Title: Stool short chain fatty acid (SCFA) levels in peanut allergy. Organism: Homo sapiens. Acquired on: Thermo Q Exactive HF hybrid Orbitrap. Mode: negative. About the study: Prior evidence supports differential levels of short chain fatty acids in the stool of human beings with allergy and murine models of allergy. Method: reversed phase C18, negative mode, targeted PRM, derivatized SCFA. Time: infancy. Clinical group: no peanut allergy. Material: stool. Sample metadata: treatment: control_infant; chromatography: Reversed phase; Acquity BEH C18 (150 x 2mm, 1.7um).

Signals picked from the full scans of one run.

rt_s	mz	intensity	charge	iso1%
591	283.1010	5.5e3	-	-
591	295.8818	5.3e3	-	-
592	254.1761	8.4e3	-	-
592	154.9952	7.2e3	-	-
592	174.9139	1.2e4	-	-
592	235.8610	8.8e3	-	-
592	234.9762	6.3e3	-	-
592	383.2078	6.1e3	-	-
592	379.2340	4.9e3	-	-
592	219.9497	7.8e3	-	-
592	180.8122	5.7e3	-	-
592	179.9804	5.2e3	-	-
592	292.9870	5.0e3	-	-
593	162.8925	6.5e3	-	-
593	174.9976	7.0e3	-	-
593	287.2230	7.0e3	-	-
593	234.1579	5.6e3	-	-
594	299.1598	2.1e4	-	-
594	297.2466	6.7e3	-	-
594	322.8932	5.3e3	-	-
594	337.8891	5.6e3	-	-
594	237.9242	5.2e3	-	-
594	183.0268	5.0e3	-	-
594	269.1396	7.7e3	-	-
595	297.0616	1.3e4	-	-
595	367.9874	7.0e3	-	-
595	370.9744	6.2e3	-	-
595	299.1599	2.3e4	-	-
595	190.9466	8.9e3	-	-
595	316.0940	5.5e3	-	-
595	243.1236	5.4e3	-	-
595	342.1826	5.3e3	-	-
595	395.1511	2.5e4	1	22
595	271.0860	1.3e4	-	-
595	249.9047	6.5e3	-	-
595	229.9008	5.9e3	-	-
595	360.8579	5.3e3	-	-
595	274.8857	5.3e3	-	-
595	320.8711	5.2e3	-	-
596	162.0188	9.0e3	-	-
596	366.8749	5.6e3	-	-
596	225.9154	6.9e3	-	-
596	351.9010	6.8e3	-	-
596	387.8759	6.2e3	-	-
597	439.1410	9.7e3	-	-
597	379.1764	8.8e3	-	-
597	273.1709	6.4e3	-	-
597	216.8534	6.3e3	-	-
597	458.8618	6.0e3	-	-
597	315.8333	5.6e3	-	-
597	168.0294	5.4e3	-	-
597	313.1755	5.4e3	-	-
597	339.1272	5.1e3	-	-
597	187.8729	4.8e3	-	-
597	235.9904	8.8e3	-	-
597	181.0158	6.8e3	-	-
597	428.0962	5.9e3	-	-
597	165.0548	5.0e3	-	-
597	382.8616	6.1e3	-	-
597	154.0136	5.3e3	-	-
597	299.1599	2.1e4	-	-
597	431.2288	7.2e3	-	-
597	184.8950	5.4e3	-	-
598	171.8309	6.9e3	-	-
598	316.9061	4.8e3	-	-
598	389.8918	4.8e3	-	-
598	297.2442	1.4e4	-	-
598	252.8834	5.8e3	-	-
598	164.0457	4.8e3	-	-
599	187.1333	5.1e3	-	-
599	385.1330	1.2e4	-	-
599	381.1921	1.1e4	-	-
599	379.1199	6.1e3	-	-
599	153.9323	5.4e3	-	-
599	215.0921	5.2e3	-	-
599	311.8336	5.1e3	-	-
599	395.2077	5.1e3	-	-
599	226.0289	5.0e3	-	-
599	257.1758	5.4e3	-	-
599	292.9870	5.1e3	-	-
599	200.9190	5.0e3	-	-
600	459.8845	5.3e3	-	-
600	171.8305	6.2e3	-	-
600	379.2339	5.2e3	-	-
601	331.0798	5.8e3	-	-
601	264.9093	5.5e3	-	-
601	219.8451	5.4e3	-	-
601	319.1139	6.7e3	-	-
601	383.2079	6.1e3	-	-
601	417.1169	5.0e3	-	-
601	399.0008	5.7e3	-	-
601	230.9086	5.2e3	-	-
601	411.8939	5.3e3	-	-
601	387.1147	5.1e3	-	-
602	345.1555	2.0e4	1	21
602	345.1714	1.3e4	-	-
602	265.0307	5.1e3	-	-
602	190.9481	1.9e4	-	-
602	375.1815	1.5e4	-	-
602	397.1634	1.1e4	-	-
602	222.9107	6.3e3	-	-
602	256.8463	7.0e3	-	-
602	224.8826	5.5e3	-	-
602	168.8354	5.1e3	-	-
602	404.8436	5.1e3	-	-
603	310.1565	7.0e3	-	-
603	342.8729	5.2e3	-	-
603	174.9143	1.1e4	-	-
603	407.1876	6.4e3	-	-
603	182.9879	5.8e3	-	-
603	154.9896	5.4e3	-	-
603	234.1579	5.4e3	-	-
603	171.8311	7.8e3	-	-
603	278.1876	1.3e4	-	-
603	168.0294	5.3e3	-	-
604	235.8620	9.2e3	-	-
604	190.9482	1.8e4	-	-
604	299.1863	6.0e3	-	-
605	256.9390	7.0e3	-	-
605	373.1499	6.3e3	-	-
605	208.0358	7.5e3	-	-
605	379.9221	7.3e3	-	-
605	210.9367	5.1e3	-	-
605	174.9256	4.9e3	-	-
606	255.1060	7.0e3	-	-
606	311.8337	5.2e3	-	-
606	411.8549	5.1e3	-	-
606	393.1354	1.7e4	-	-
606	315.1440	1.2e4	-	-
606	218.9340	5.3e3	-	-
606	449.1230	4.8e3	-	-
606	256.1017	6.4e3	-	-
606	356.8307	5.7e3	-	-
606	396.1545	5.5e3	-	-
606	461.1233	5.4e3	-	-
606	274.8857	5.4e3	-	-
606	266.9100	5.3e3	-	-
606	389.8917	4.9e3	-	-
607	217.9277	1.6e4	-	-
607	215.9298	1.5e4	-	-
607	246.0729	5.5e3	-	-
607	283.1010	5.1e3	-	-
608	297.0628	1.5e4	-	-
608	257.1394	7.9e3	-	-
608	488.8289	5.9e3	-	-
608	282.9535	5.1e3	-	-
608	366.8749	4.8e3	-	-
608	341.0949	1.0e4	-	-
608	340.8237	2.6e4	-	-
608	330.0844	2.3e4	-	-
608	393.0803	6.8e3	-	-
608	368.1140	6.3e3	-	-
608	315.8333	5.5e3	-	-
608	227.0419	2.2e4	-	-
608	313.1754	6.6e3	-	-
608	294.8854	5.7e3	-	-
608	227.1286	5.2e3	-	-
609	165.0427	1.9e4	-	-
609	462.2073	6.8e3	-	-
609	387.1147	5.3e3	-	-
609	338.8257	1.4e4	-	-
609	444.8913	7.2e3	-	-
609	342.8214	1.2e4	-	-
609	339.1449	9.0e3	-	-
609	363.9525	8.3e3	-	-
609	166.0137	5.5e3	-	-
609	409.1668	5.4e3	-	-
609	345.9018	5.3e3	-	-
609	395.1302	5.3e3	-	-
609	257.1758	5.3e3	-	-
609	356.8309	5.2e3	-	-
609	311.8336	5.1e3	-	-
609	179.9020	4.9e3	-	-
609	277.9063	4.9e3	-	-
609	468.8970	4.8e3	-	-
609	423.1462	1.5e4	-	-
609	371.1898	1.2e4	-	-
609	180.9296	7.1e3	-	-
609	282.9364	6.0e3	-	-
610	361.9548	1.3e4	-	-
610	254.9056	5.9e3	-	-
610	171.8311	8.2e3	-	-
610	215.0921	5.1e3	-	-
610	309.1707	9.0e3	-	-
610	163.9405	5.9e3	-	-
610	299.1599	2.6e4	-	-
610	339.1272	1.6e4	-	-
611	153.9323	5.1e3	-	-
611	235.9905	8.7e3	-	-
611	473.2523	8.5e3	-	-
611	405.2648	1.5e4	-	-
611	160.9145	6.3e3	-	-
611	180.9304	5.8e3	-	-
611	366.8749	5.2e3	-	-
612	289.0905	1.6e4	-	-
612	171.1019	6.1e3	-	-
612	336.8560	5.1e3	-	-
612	432.8655	5.8e3	-	-
612	393.1534	1.1e4	-	-
612	184.8951	5.0e3	-	-
